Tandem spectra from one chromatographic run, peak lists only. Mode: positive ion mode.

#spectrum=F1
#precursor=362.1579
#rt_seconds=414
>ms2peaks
- mass=84.0438;height=296
- mass=86.1074;height=161
- mass=92.0432;height=156
- mass=98.9870;height=156
- mass=99.0555;height=151
- mass=115.0545;height=172
- mass=125.0011;height=167
- mass=147.0776;height=446
- mass=154.0753;height=161
- mass=155.0402;height=188
- mass=168.0582;height=188
- mass=182.9257;height=161
- mass=184.0703;height=1000
- mass=188.0881;height=194
- mass=189.0761;height=151
- mass=196.0927;height=156
- mass=201.0932;height=188
- mass=203.0822;height=172
- mass=218.0202;height=167
- mass=221.0209;height=177
- mass=227.1046;height=172
- mass=232.0743;height=269
- mass=244.9326;height=156
- mass=246.1776;height=156
- mass=246.9757;height=161
- mass=251.0679;height=167
- mass=253.8943;height=183
- mass=254.1041;height=161
- mass=254.8929;height=188
- mass=257.9669;height=161
- mass=272.1871;height=156
- mass=272.9605;height=161
- mass=278.8827;height=156
- mass=311.1728;height=226
- mass=322.1505;height=172
- mass=325.0971;height=156
//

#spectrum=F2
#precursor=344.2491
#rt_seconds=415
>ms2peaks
- mass=86.0961;height=62
- mass=89.0619;height=317
- mass=105.0003;height=73
- mass=124.0786;height=64
- mass=133.0856;height=1000
- mass=134.0914;height=110
- mass=144.0807;height=62
- mass=153.0376;height=70
- mass=153.1342;height=66
- mass=154.0888;height=148
- mass=163.1216;height=104
- mass=168.9385;height=70
- mass=177.1101;height=267
- mass=186.1573;height=64
- mass=195.1442;height=75
- mass=202.1300;height=68
- mass=221.1415;height=106
- mass=237.0715;height=88
- mass=239.1518;height=178
- mass=247.0070;height=77
- mass=254.0797;height=66
- mass=258.0776;height=62
- mass=265.0692;height=64
- mass=269.0569;height=68
- mass=276.0395;height=68
- mass=283.1837;height=64
- mass=293.1255;height=64
- mass=299.1608;height=73
- mass=309.1830;height=62
- mass=315.2066;height=68
- mass=321.1045;height=84
- mass=326.0611;height=66
- mass=327.2054;height=714
- mass=327.2280;height=196
- mass=328.2099;height=134
- mass=342.1577;height=64
//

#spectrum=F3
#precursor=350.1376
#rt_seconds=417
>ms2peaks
- mass=79.0562;height=53
- mass=86.0051;height=38
- mass=91.0556;height=91
- mass=106.0652;height=1000
- mass=107.0685;height=92
- mass=113.9987;height=120
- mass=114.0372;height=147
- mass=118.0655;height=110
- mass=121.0114;height=33
- mass=135.0293;height=24
- mass=137.0392;height=25
- mass=137.0715;height=57
- mass=146.0624;height=23
- mass=147.0251;height=35
- mass=160.0427;height=280
- mass=162.0390;height=42
- mass=164.0532;height=134
- mass=165.0645;height=71
- mass=165.0781;height=23
- mass=166.0458;height=22
- mass=166.0686;height=27
- mass=174.0550;height=324
- mass=175.0584;height=71
- mass=190.0360;height=22
- mass=192.0484;height=433
- mass=193.0524;height=106
- mass=193.0616;height=74
- mass=211.0709;height=99
- mass=215.0517;height=27
- mass=218.0262;height=48
- mass=259.0906;height=30
- mass=261.1068;height=23
- mass=289.1056;height=28
- mass=305.0991;height=78
- mass=333.0929;height=52
- mass=350.1334;height=24
//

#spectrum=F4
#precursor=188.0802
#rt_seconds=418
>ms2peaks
- mass=84.9564;height=150
- mass=89.0357;height=392
- mass=90.0464;height=258
- mass=90.9114;height=208
- mass=91.0530;height=242
- mass=115.0533;height=875
- mass=115.9544;height=225
- mass=116.9671;height=233
- mass=133.9655;height=158
- mass=138.0358;height=258
- mass=139.0159;height=108
- mass=139.0502;height=133
- mass=140.0521;height=233
- mass=142.0611;height=233
- mass=142.0811;height=225
- mass=146.9615;height=208
- mass=160.0705;height=175
- mass=164.9078;height=250
- mass=168.1019;height=233
- mass=169.8730;height=108
- mass=170.0577;height=1000
- mass=170.0885;height=292
- mass=170.1983;height=192
- mass=171.0702;height=250
//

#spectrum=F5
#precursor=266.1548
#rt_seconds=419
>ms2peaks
- mass=85.0287;height=1000
- mass=86.0314;height=45
- mass=86.0975;height=24
- mass=90.9464;height=23
- mass=91.0416;height=24
- mass=92.0711;height=28
- mass=95.0442;height=50
- mass=105.0331;height=129
- mass=105.0678;height=28
- mass=106.0356;height=51
- mass=123.0474;height=60
- mass=129.0782;height=23
- mass=130.0470;height=24
- mass=130.0662;height=25
- mass=131.9462;height=27
- mass=132.9981;height=24
- mass=133.0889;height=42
- mass=137.0806;height=24
- mass=138.0915;height=26
- mass=144.1018;height=72
- mass=146.0795;height=31
- mass=147.0821;height=24
- mass=155.0630;height=24
- mass=157.9895;height=29
- mass=176.9809;height=33
- mass=186.9361;height=49
- mass=190.1279;height=25
- mass=192.0663;height=29
- mass=193.9634;height=28
- mass=197.0284;height=30
- mass=205.0701;height=24
- mass=207.0648;height=459
- mass=207.0803;height=167
- mass=208.0715;height=127
- mass=216.0582;height=33
- mass=235.1403;height=24
//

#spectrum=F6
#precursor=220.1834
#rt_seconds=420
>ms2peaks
- mass=72.9346;height=87
- mass=81.0695;height=94
- mass=93.0711;height=94
- mass=103.0514;height=265
- mass=108.9601;height=87
- mass=113.9619;height=70
- mass=115.0538;height=161
- mass=116.9638;height=101
- mass=118.9422;height=211
- mass=128.0679;height=94
- mass=131.9832;height=94
- mass=132.9946;height=111
- mass=135.0432;height=74
- mass=135.9395;height=70
- mass=136.9283;height=104
- mass=136.9534;height=111
- mass=143.0872;height=151
- mass=145.0267;height=81
- mass=148.9931;height=117
- mass=150.1689;height=91
- mass=158.9742;height=77
- mass=159.9814;height=81
- mass=160.0860;height=94
- mass=161.0963;height=1000
- mass=162.0988;height=446
- mass=162.9615;height=77
- mass=163.0475;height=178
- mass=165.0907;height=70
- mass=176.0088;height=77
- mass=176.9707;height=114
- mass=177.9925;height=91
- mass=178.9762;height=81
- mass=180.9682;height=101
- mass=187.0042;height=74
- mass=201.1040;height=91
- mass=203.0748;height=128
//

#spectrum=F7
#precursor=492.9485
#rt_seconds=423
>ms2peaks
- mass=86.0953;height=1000
- mass=110.0720;height=500
- mass=118.0840;height=169
- mass=131.0475;height=208
- mass=138.0682;height=163
- mass=166.0598;height=197
- mass=171.0782;height=163
- mass=173.0843;height=169
- mass=176.0677;height=185
- mass=180.9394;height=163
- mass=189.0887;height=365
- mass=190.0984;height=163
- mass=202.1082;height=174
- mass=217.1102;height=163
- mass=218.9751;height=169
- mass=235.1192;height=303
- mass=235.9673;height=174
- mass=236.1178;height=202
- mass=250.1207;height=303
- mass=256.1948;height=202
- mass=256.2071;height=169
- mass=259.0746;height=208
- mass=278.9793;height=225
- mass=284.2047;height=169
- mass=293.1491;height=169
- mass=304.9313;height=197
- mass=334.3170;height=169
- mass=362.0944;height=185
- mass=380.7145;height=208
- mass=401.3732;height=169
- mass=429.1803;height=230
- mass=430.6849;height=236
- mass=451.0736;height=242
- mass=489.2596;height=169
- mass=490.7744;height=180
- mass=491.1967;height=320
//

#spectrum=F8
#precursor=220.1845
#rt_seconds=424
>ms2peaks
- mass=88.9690;height=141
- mass=89.0397;height=170
- mass=91.0559;height=141
- mass=92.9826;height=200
- mass=104.0472;height=141
- mass=105.9389;height=133
- mass=105.9594;height=193
- mass=110.0494;height=326
- mass=121.1293;height=215
- mass=129.9667;height=207
- mass=132.9981;height=200
- mass=133.0087;height=207
- mass=134.0577;height=222
- mass=135.0450;height=215
- mass=135.1161;height=193
- mass=135.9449;height=207
- mass=136.9552;height=215
- mass=146.9763;height=222
- mass=150.9766;height=126
- mass=152.9657;height=207
- mass=153.9632;height=207
- mass=158.0703;height=237
- mass=160.9840;height=222
- mass=161.0965;height=1000
- mass=161.1142;height=200
- mass=162.0950;height=200
- mass=163.0729;height=170
- mass=174.0827;height=163
- mass=179.0212;height=133
- mass=191.0092;height=289
- mass=191.0769;height=237
- mass=194.0423;height=304
- mass=200.0785;height=252
- mass=201.0736;height=178
- mass=203.1149;height=170
//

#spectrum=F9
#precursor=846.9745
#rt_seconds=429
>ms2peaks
- mass=128.0679;height=287
- mass=129.1234;height=342
- mass=131.0790;height=305
- mass=198.0927;height=657
- mass=201.0867;height=305
- mass=213.1361;height=278
- mass=216.1018;height=1000
- mass=244.1498;height=333
- mass=274.0820;height=278
- mass=283.1760;height=333
- mass=293.8887;height=278
- mass=294.0811;height=370
- mass=334.1471;height=379
- mass=344.1058;height=287
- mass=355.2206;height=296
- mass=366.2543;height=278
- mass=369.1660;height=389
- mass=397.2464;height=481
- mass=482.3327;height=296
- mass=488.4168;height=287
- mass=501.9163;height=305
- mass=574.1970;height=287
- mass=610.4397;height=278
- mass=629.9583;height=370
- mass=644.3130;height=370
- mass=644.3790;height=305
- mass=645.3120;height=278
- mass=648.5203;height=315
- mass=693.1149;height=287
- mass=694.1187;height=287
- mass=719.0825;height=296
- mass=742.1000;height=278
- mass=748.3099;height=333
- mass=752.4236;height=379
- mass=808.1328;height=287
- mass=835.3657;height=287
//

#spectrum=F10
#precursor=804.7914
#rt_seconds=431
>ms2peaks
- mass=87.0542;height=229
- mass=110.0727;height=317
- mass=129.1027;height=922
- mass=183.0759;height=801
- mass=183.0952;height=196
- mass=184.0793;height=183
- mass=185.0904;height=242
- mass=186.0879;height=668
- mass=187.0884;height=169
- mass=187.1421;height=271
- mass=198.0859;height=184
- mass=201.0873;height=388
- mass=216.0959;height=184
- mass=216.1331;height=299
- mass=225.1002;height=287
- mass=226.1196;height=171
- mass=229.0924;height=388
- mass=270.1133;height=207
- mass=312.1262;height=202
- mass=313.1867;height=1000
- mass=313.2061;height=199
- mass=338.1823;height=216
- mass=339.1249;height=189
- mass=359.1969;height=193
- mass=362.2010;height=790
- mass=384.1538;height=193
- mass=429.1747;height=246
- mass=467.1960;height=177
- mass=473.2708;height=246
- mass=512.2040;height=362
- mass=530.2211;height=228
- mass=562.3102;height=207
- mass=699.3605;height=207
- mass=699.3876;height=181
- mass=749.4136;height=202
- mass=804.7952;height=358
//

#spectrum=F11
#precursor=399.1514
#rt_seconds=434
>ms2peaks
- mass=84.0432;height=426
- mass=84.0768;height=426
- mass=87.0461;height=441
- mass=104.0456;height=603
- mass=120.0819;height=530
- mass=130.0435;height=588
- mass=136.0591;height=441
- mass=146.9967;height=485
- mass=151.0349;height=1000
- mass=151.0989;height=441
- mass=154.0525;height=426
- mass=161.0676;height=456
- mass=162.0658;height=412
- mass=167.0832;height=471
- mass=177.1153;height=456
- mass=188.9203;height=471
- mass=191.0917;height=559
- mass=203.0735;height=618
- mass=214.9143;height=456
- mass=225.1019;height=441
- mass=235.1614;height=530
- mass=237.0714;height=544
- mass=242.9028;height=456
- mass=248.9185;height=485
- mass=263.9563;height=574
- mass=319.0476;height=574
- mass=338.2442;height=426
- mass=342.1803;height=500
- mass=348.0956;height=485
- mass=355.9740;height=515
- mass=380.1084;height=441
- mass=382.0867;height=426
- mass=383.1467;height=500
- mass=385.1990;height=530
- mass=397.1364;height=691
- mass=399.1558;height=633
//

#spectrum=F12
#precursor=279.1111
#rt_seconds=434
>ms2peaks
- mass=107.0035;height=58
- mass=107.0700;height=58
- mass=110.0864;height=60
- mass=118.9430;height=160
- mass=120.9585;height=60
- mass=126.0542;height=64
- mass=129.0956;height=58
- mass=130.0435;height=66
- mass=130.0819;height=64
- mass=135.9609;height=60
- mass=136.9521;height=275
- mass=144.9530;height=60
- mass=145.9638;height=81
- mass=149.0233;height=1000
- mass=149.0342;height=130
- mass=153.9542;height=243
- mass=154.0867;height=57
- mass=158.9694;height=87
- mass=163.9796;height=149
- mass=171.0341;height=91
- mass=173.0511;height=100
- mass=176.9824;height=438
- mass=177.9863;height=58
- mass=178.9980;height=145
- mass=183.0303;height=125
- mass=191.0493;height=58
- mass=194.9942;height=91
- mass=197.0112;height=62
- mass=201.0430;height=192
- mass=202.0451;height=62
- mass=205.0117;height=121
- mass=216.1729;height=64
- mass=219.0453;height=58
- mass=219.0633;height=170
- mass=233.0440;height=60
- mass=236.0317;height=75
//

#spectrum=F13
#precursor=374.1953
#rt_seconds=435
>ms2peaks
- mass=96.0798;height=174
- mass=99.0447;height=453
- mass=105.0662;height=198
- mass=110.0719;height=180
- mass=141.0684;height=198
- mass=143.0693;height=308
- mass=147.0914;height=174
- mass=156.0788;height=174
- mass=166.0480;height=186
- mass=167.0755;height=378
- mass=172.0808;height=604
- mass=172.1158;height=279
- mass=175.1183;height=174
- mass=182.0882;height=192
- mass=183.0831;height=221
- mass=185.1270;height=174
- mass=186.0882;height=558
- mass=186.1012;height=640
- mass=198.0689;height=308
- mass=208.0744;height=343
- mass=208.1130;height=198
- mass=209.1013;height=203
- mass=210.0888;height=244
- mass=211.0972;height=314
- mass=216.0716;height=238
- mass=219.0612;height=180
- mass=225.1002;height=273
- mass=228.0606;height=180
- mass=228.1004;height=506
- mass=230.1320;height=209
- mass=243.0875;height=1000
- mass=251.1454;height=331
- mass=283.2429;height=221
- mass=296.0472;height=256
- mass=331.8277;height=186
- mass=359.1367;height=308
//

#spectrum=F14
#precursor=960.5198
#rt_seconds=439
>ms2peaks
- mass=201.0841;height=474
- mass=216.1012;height=296
- mass=258.1138;height=675
- mass=272.1614;height=402
- mass=331.1237;height=509
- mass=343.1577;height=1000
- mass=343.1907;height=734
- mass=353.1821;height=349
- mass=371.1955;height=716
- mass=383.1994;height=385
- mass=414.1912;height=479
- mass=427.1782;height=657
- mass=444.2058;height=604
- mass=472.2425;height=639
- mass=498.2177;height=491
- mass=515.2568;height=385
- mass=569.2391;height=320
- mass=572.2753;height=343
- mass=590.2758;height=462
- mass=614.3104;height=550
- mass=656.2870;height=420
- mass=683.2831;height=414
- mass=683.3018;height=414
- mass=684.2778;height=491
- mass=684.3059;height=385
- mass=701.3100;height=663
- mass=702.2875;height=314
- mass=769.3898;height=337
- mass=773.3622;height=343
- mass=796.3893;height=349
- mass=797.3719;height=408
- mass=798.3729;height=337
- mass=802.0040;height=326
- mass=814.3691;height=414
- mass=840.4139;height=278
- mass=885.4363;height=444
//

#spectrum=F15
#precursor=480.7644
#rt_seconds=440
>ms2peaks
- mass=86.0981;height=248
- mass=108.0448;height=112
- mass=115.0381;height=108
- mass=129.0677;height=196
- mass=140.0303;height=140
- mass=147.0772;height=892
- mass=147.0947;height=157
- mass=147.1118;height=126
- mass=155.0649;height=129
- mass=173.0907;height=1000
- mass=174.0261;height=115
- mass=177.0074;height=115
- mass=184.0662;height=122
- mass=190.0709;height=108
- mass=195.8505;height=126
- mass=197.1488;height=126
- mass=201.0882;height=539
- mass=206.0863;height=126
- mass=215.1500;height=122
- mass=216.0993;height=178
- mass=216.1279;height=108
- mass=218.1151;height=115
- mass=222.0918;height=112
- mass=258.1050;height=280
- mass=269.0906;height=157
- mass=318.1678;height=122
- mass=342.6533;height=112
- mass=343.2050;height=220
- mass=351.7036;height=115
- mass=371.1927;height=157
- mass=392.8985;height=115
- mass=393.7061;height=133
- mass=407.1967;height=143
- mass=443.1865;height=119
- mass=444.2139;height=133
- mass=472.2319;height=115
//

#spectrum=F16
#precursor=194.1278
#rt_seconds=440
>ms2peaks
- mass=77.0410;height=74
- mass=89.0397;height=81
- mass=92.0549;height=63
- mass=95.0546;height=105
- mass=105.0662;height=91
- mass=105.0756;height=102
- mass=106.0697;height=112
- mass=107.0500;height=404
- mass=108.0496;height=88
- mass=109.0544;height=126
- mass=120.0484;height=112
- mass=120.0819;height=88
- mass=123.0423;height=123
- mass=126.9236;height=102
- mass=128.0350;height=112
- mass=133.0661;height=214
- mass=134.0772;height=70
- mass=135.0453;height=1000
- mass=135.0752;height=56
- mass=135.1072;height=56
- mass=136.0609;height=98
- mass=139.0592;height=67
- mass=152.0620;height=109
- mass=179.0990;height=67
- mass=180.0899;height=98
- mass=184.0994;height=53
- mass=186.7970;height=67
- mass=191.1213;height=67
- mass=192.1385;height=84
//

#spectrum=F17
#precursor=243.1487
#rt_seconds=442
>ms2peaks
- mass=78.0033;height=82
- mass=84.0439;height=1000
- mass=84.9381;height=93
- mass=84.9592;height=136
- mass=86.0705;height=82
- mass=86.0960;height=819
- mass=87.1004;height=85
- mass=90.9026;height=74
- mass=114.0256;height=77
- mass=115.9692;height=77
- mass=125.0199;height=82
- mass=128.9980;height=112
- mass=129.0660;height=96
- mass=132.1021;height=748
- mass=133.1093;height=77
- mass=141.0720;height=80
- mass=141.9562;height=128
- mass=142.9602;height=77
- mass=149.0230;height=82
- mass=149.9870;height=80
- mass=152.1054;height=85
- mass=154.0031;height=77
- mass=167.0793;height=98
- mass=167.9947;height=80
- mass=168.0840;height=90
- mass=171.0882;height=74
- mass=176.9748;height=74
- mass=194.9475;height=80
- mass=197.1265;height=407
- mass=197.1379;height=242
- mass=198.1354;height=154
- mass=199.1614;height=88
- mass=204.0126;height=117
- mass=207.0301;height=74
- mass=210.0644;height=146
- mass=226.1136;height=77
//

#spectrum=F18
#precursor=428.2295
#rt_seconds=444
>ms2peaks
- mass=121.0787;height=221
- mass=136.0606;height=1000
- mass=147.0654;height=400
- mass=154.0638;height=200
- mass=161.9995;height=236
- mass=167.0991;height=214
- mass=171.0922;height=200
- mass=184.1036;height=214
- mass=185.0791;height=214
- mass=187.0565;height=250
- mass=188.0125;height=207
- mass=191.1361;height=279
- mass=197.9190;height=200
- mass=203.0778;height=236
- mass=225.1065;height=207
- mass=232.0262;height=329
- mass=233.0721;height=200
- mass=264.8848;height=207
- mass=267.1719;height=200
- mass=272.1321;height=221
- mass=275.1602;height=229
- mass=279.9215;height=200
- mass=296.0604;height=200
- mass=308.1368;height=200
- mass=308.8762;height=200
- mass=309.9506;height=250
- mass=310.8811;height=200
- mass=321.1840;height=214
- mass=363.8647;height=236
- mass=368.1405;height=221
- mass=387.1906;height=322
- mass=405.0311;height=207
- mass=411.1971;height=343
- mass=413.0996;height=221
- mass=426.2202;height=243
- mass=426.2360;height=264
//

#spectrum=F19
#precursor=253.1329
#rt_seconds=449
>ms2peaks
- mass=83.0595;height=32
- mass=91.0618;height=40
- mass=95.0603;height=72
- mass=95.0631;height=101
- mass=95.0875;height=32
- mass=96.0783;height=39
- mass=99.0418;height=32
- mass=106.0618;height=36
- mass=108.0830;height=31
- mass=108.9154;height=33
- mass=110.0831;height=35
- mass=121.0770;height=31
- mass=123.0908;height=60
- mass=124.0720;height=70
- mass=132.0676;height=36
- mass=136.9999;height=34
- mass=142.0775;height=33
- mass=146.0646;height=34
- mass=146.9633;height=35
- mass=148.0733;height=32
- mass=149.0716;height=33
- mass=151.0850;height=828
- mass=151.0999;height=130
- mass=152.0878;height=169
- mass=152.1186;height=31
- mass=166.9052;height=36
- mass=169.1006;height=48
- mass=171.0321;height=32
- mass=175.0737;height=32
- mass=175.0879;height=49
- mass=193.0030;height=32
- mass=193.0970;height=1000
- mass=194.0986;height=226
- mass=211.1079;height=202
- mass=217.0930;height=63
- mass=217.1102;height=34
//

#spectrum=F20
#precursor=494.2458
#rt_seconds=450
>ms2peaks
- mass=84.0473;height=70
- mass=85.0623;height=62
- mass=95.0852;height=87
- mass=105.0332;height=78
- mass=116.0155;height=161
- mass=133.0970;height=66
- mass=133.1216;height=101
- mass=151.1134;height=161
- mass=162.0214;height=670
- mass=162.0482;height=62
- mass=169.1213;height=179
- mass=170.1276;height=87
- mass=173.1266;height=78
- mass=187.1353;height=126
- mass=194.0508;height=78
- mass=211.9778;height=70
- mass=227.1105;height=82
- mass=245.1250;height=303
- mass=246.1175;height=70
- mass=262.1462;height=268
- mass=274.1055;height=214
- mass=282.8965;height=101
- mass=286.9391;height=66
- mass=346.0252;height=70
- mass=346.0650;height=68
- mass=348.1488;height=773
- mass=349.1468;height=85
- mass=365.1725;height=1000
- mass=365.2084;height=200
- mass=366.1752;height=165
- mass=367.1585;height=89
- mass=412.8787;height=68
- mass=419.1871;height=163
- mass=420.1863;height=122
- mass=429.2373;height=68
- mass=464.7346;height=66
//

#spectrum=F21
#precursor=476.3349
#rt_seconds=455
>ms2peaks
- mass=84.0881;height=79
- mass=89.0597;height=178
- mass=127.0358;height=79
- mass=127.1358;height=89
- mass=133.0839;height=252
- mass=152.9770;height=81
- mass=177.1113;height=273
- mass=186.0788;height=100
- mass=201.8667;height=79
- mass=219.1290;height=139
- mass=234.0945;height=79
- mass=239.1545;height=131
- mass=239.1833;height=105
- mass=265.1620;height=84
- mass=270.1200;height=79
- mass=286.8976;height=81
- mass=297.0779;height=84
- mass=299.9503;height=92
- mass=338.2329;height=84
- mass=340.9354;height=79
- mass=351.9965;height=76
- mass=368.0817;height=76
- mass=394.1405;height=89
- mass=402.9419;height=81
- mass=405.0495;height=76
- mass=409.2721;height=87
- mass=411.6633;height=100
- mass=415.2461;height=105
- mass=432.2695;height=108
- mass=441.0524;height=79
- mass=442.2781;height=89
- mass=457.9415;height=81
- mass=459.2846;height=1000
- mass=459.3447;height=81
- mass=459.3906;height=79
- mass=460.2805;height=457
//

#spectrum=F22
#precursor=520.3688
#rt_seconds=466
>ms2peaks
- mass=83.9758;height=60
- mass=89.0575;height=78
- mass=110.0735;height=62
- mass=127.0357;height=62
- mass=133.0845;height=283
- mass=177.1181;height=237
- mass=220.9435;height=67
- mass=221.1437;height=67
- mass=221.9754;height=74
- mass=223.0555;height=80
- mass=227.9843;height=71
- mass=229.1484;height=69
- mass=250.0961;height=67
- mass=276.8997;height=83
- mass=290.9098;height=65
- mass=308.1180;height=62
- mass=311.1700;height=62
- mass=325.9947;height=69
- mass=328.1985;height=76
- mass=340.3873;height=65
- mass=353.8082;height=62
- mass=377.9327;height=89
- mass=396.2769;height=62
- mass=415.2659;height=103
- mass=416.2683;height=121
- mass=441.2646;height=62
- mass=445.0963;height=62
- mass=452.0880;height=76
- mass=459.1741;height=76
- mass=459.2725;height=85
- mass=460.2769;height=69
- mass=476.2531;height=67
- mass=501.0968;height=71
- mass=503.3112;height=1000
- mass=504.2899;height=123
- mass=505.2931;height=65
//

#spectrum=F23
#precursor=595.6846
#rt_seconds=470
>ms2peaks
- mass=86.0946;height=336
- mass=120.0817;height=1000
- mass=139.0809;height=336
- mass=147.0784;height=591
- mass=152.1432;height=309
- mass=186.9309;height=336
- mass=213.0802;height=318
- mass=222.1100;height=318
- mass=230.1134;height=418
- mass=278.1468;height=300
- mass=282.1901;height=336
- mass=285.7190;height=309
- mass=287.1725;height=309
- mass=288.9158;height=300
- mass=294.1420;height=455
- mass=320.6601;height=336
- mass=322.1751;height=300
- mass=332.1986;height=300
- mass=355.1888;height=300
- mass=359.1843;height=318
- mass=410.2873;height=536
- mass=413.2147;height=391
- mass=421.0465;height=300
- mass=427.0158;height=318
- mass=459.1314;height=309
- mass=460.2671;height=354
- mass=491.9313;height=345
- mass=497.5974;height=327
- mass=500.9297;height=336
- mass=509.2754;height=309
- mass=543.2684;height=491
- mass=543.2803;height=518
- mass=544.2708;height=318
- mass=546.6316;height=309
- mass=546.9395;height=300
- mass=570.6368;height=318
//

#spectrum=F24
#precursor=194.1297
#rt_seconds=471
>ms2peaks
- mass=77.0383;height=211
- mass=89.0411;height=239
- mass=90.0464;height=112
- mass=95.1203;height=44
- mass=99.0418;height=108
- mass=103.0528;height=395
- mass=105.0762;height=410
- mass=105.0944;height=88
- mass=107.0490;height=558
- mass=107.0637;height=88
- mass=120.0796;height=633
- mass=133.0635;height=398
- mass=134.0660;height=191
- mass=135.0451;height=1000
- mass=135.0734;height=104
- mass=135.1054;height=44
- mass=136.0510;height=203
- mass=136.0841;height=159
- mass=136.9283;height=48
- mass=137.0501;height=84
- mass=138.0645;height=223
- mass=168.1395;height=131
- mass=176.0676;height=104
- mass=187.0021;height=112
- mass=188.9224;height=135
- mass=192.1448;height=52
//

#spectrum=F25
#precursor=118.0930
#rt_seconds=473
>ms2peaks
- mass=77.9060;height=308
- mass=87.0018;height=820
- mass=88.0458;height=590
- mass=93.0327;height=564
- mass=97.0093;height=1000
- mass=105.0364;height=333
- mass=114.0452;height=820
- mass=115.9643;height=692
//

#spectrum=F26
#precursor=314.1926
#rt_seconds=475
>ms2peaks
- mass=103.0471;height=193
- mass=105.0327;height=758
- mass=105.0698;height=1000
- mass=106.0381;height=174
- mass=106.0744;height=193
- mass=107.0890;height=186
- mass=118.0391;height=186
- mass=120.0823;height=546
- mass=125.1089;height=224
- mass=131.0509;height=180
- mass=135.0805;height=168
- mass=151.9657;height=217
- mass=153.0243;height=186
- mass=159.0977;height=193
- mass=161.0889;height=168
- mass=174.0847;height=186
- mass=176.0676;height=161
- mass=177.0827;height=180
- mass=178.0795;height=360
- mass=180.0893;height=286
- mass=180.9258;height=261
- mass=181.1206;height=217
- mass=191.0895;height=311
- mass=193.0945;height=161
- mass=193.1051;height=168
- mass=196.9381;height=193
- mass=200.1023;height=199
- mass=210.1252;height=174
- mass=222.1055;height=205
- mass=225.1248;height=180
- mass=227.1022;height=186
- mass=253.0558;height=217
- mass=262.9028;height=186
- mass=268.1694;height=584
- mass=269.1472;height=230
- mass=270.1275;height=174
//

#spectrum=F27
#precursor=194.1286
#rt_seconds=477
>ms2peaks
- mass=77.0383;height=100
- mass=77.0853;height=84
- mass=79.0356;height=56
- mass=89.0412;height=112
- mass=90.9099;height=76
- mass=95.0502;height=104
- mass=103.0502;height=124
- mass=104.0690;height=120
- mass=105.0473;height=100
- mass=105.0678;height=629
- mass=105.0787;height=127
- mass=107.0257;height=120
- mass=107.0486;height=1000
- mass=109.0864;height=120
- mass=113.9635;height=100
- mass=116.9969;height=100
- mass=117.0565;height=124
- mass=120.0802;height=92
- mass=125.0011;height=80
- mass=132.0253;height=84
- mass=133.0642;height=598
- mass=135.0446;height=860
- mass=135.0734;height=108
- mass=135.9430;height=60
- mass=136.0473;height=215
- mass=138.0609;height=127
- mass=145.9259;height=60
- mass=150.0919;height=120
- mass=163.0377;height=96
- mass=165.0179;height=88
- mass=167.0219;height=88
- mass=173.9433;height=72
- mass=175.0352;height=72
- mass=192.1405;height=76
//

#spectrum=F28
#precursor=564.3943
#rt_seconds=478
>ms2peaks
- mass=90.0638;height=75
- mass=118.0840;height=81
- mass=133.0828;height=73
- mass=177.1103;height=138
- mass=179.0519;height=83
- mass=183.1100;height=75
- mass=184.0745;height=143
- mass=197.0520;height=86
- mass=204.9626;height=86
- mass=207.1314;height=78
- mass=221.1369;height=86
- mass=222.1077;height=78
- mass=244.0900;height=83
- mass=250.1082;height=75
- mass=263.1415;height=132
- mass=281.9048;height=83
- mass=303.8282;height=96
- mass=309.1937;height=81
- mass=316.8884;height=73
- mass=328.1541;height=78
- mass=346.1134;height=73
- mass=370.2995;height=73
- mass=415.2492;height=86
- mass=422.2410;height=75
- mass=426.3086;height=75
- mass=441.2613;height=75
- mass=448.9187;height=75
- mass=452.0736;height=96
- mass=466.8159;height=86
- mass=473.0351;height=127
- mass=475.9358;height=83
- mass=500.8022;height=83
- mass=503.3254;height=114
- mass=540.2687;height=83
- mass=547.3339;height=1000
- mass=548.3343;height=231
//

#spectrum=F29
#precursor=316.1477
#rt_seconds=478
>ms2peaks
- mass=115.0725;height=212
- mass=120.0802;height=227
- mass=128.9599;height=182
- mass=130.0627;height=326
- mass=131.0685;height=212
- mass=132.0805;height=356
- mass=142.0683;height=273
- mass=144.0770;height=212
- mass=146.0850;height=235
- mass=147.0543;height=242
- mass=147.0654;height=197
- mass=148.0398;height=227
- mass=155.0821;height=242
- mass=165.0729;height=205
- mass=170.0705;height=220
- mass=170.9420;height=311
- mass=172.0768;height=197
- mass=178.0721;height=242
- mass=188.0727;height=1000
- mass=188.0922;height=189
- mass=188.9329;height=189
- mass=200.9868;height=235
- mass=201.1192;height=280
- mass=203.9426;height=197
- mass=205.0956;height=492
- mass=224.0581;height=273
- mass=225.0950;height=242
- mass=244.0254;height=197
- mass=253.9064;height=235
- mass=268.1736;height=288
- mass=270.1243;height=364
- mass=270.1477;height=189
- mass=276.9456;height=220
- mass=279.9142;height=303
- mass=299.1157;height=235
- mass=314.1719;height=197
//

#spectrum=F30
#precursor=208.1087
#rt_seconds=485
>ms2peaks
- mass=77.0356;height=89
- mass=80.0705;height=81
- mass=88.0645;height=64
- mass=91.0515;height=86
- mass=91.9638;height=69
- mass=93.0682;height=86
- mass=97.0063;height=71
- mass=103.0527;height=372
- mass=103.0735;height=71
- mass=104.0581;height=79
- mass=107.0478;height=69
- mass=119.9041;height=33
- mass=119.9544;height=46
- mass=120.0802;height=1000
- mass=120.1020;height=120
- mass=121.0822;height=122
- mass=121.0989;height=74
- mass=125.0020;height=130
- mass=138.0340;height=71
- mass=140.0339;height=81
- mass=145.0617;height=71
- mass=149.0211;height=64
- mass=149.0623;height=229
- mass=151.0180;height=79
- mass=152.9789;height=51
- mass=153.8055;height=38
- mass=162.0969;height=94
- mass=165.0336;height=300
- mass=166.0479;height=46
- mass=167.0951;height=76
- mass=167.1050;height=61
- mass=170.1124;height=61
- mass=171.9824;height=86
- mass=189.0361;height=48
- mass=192.1012;height=112
- mass=204.9451;height=109
//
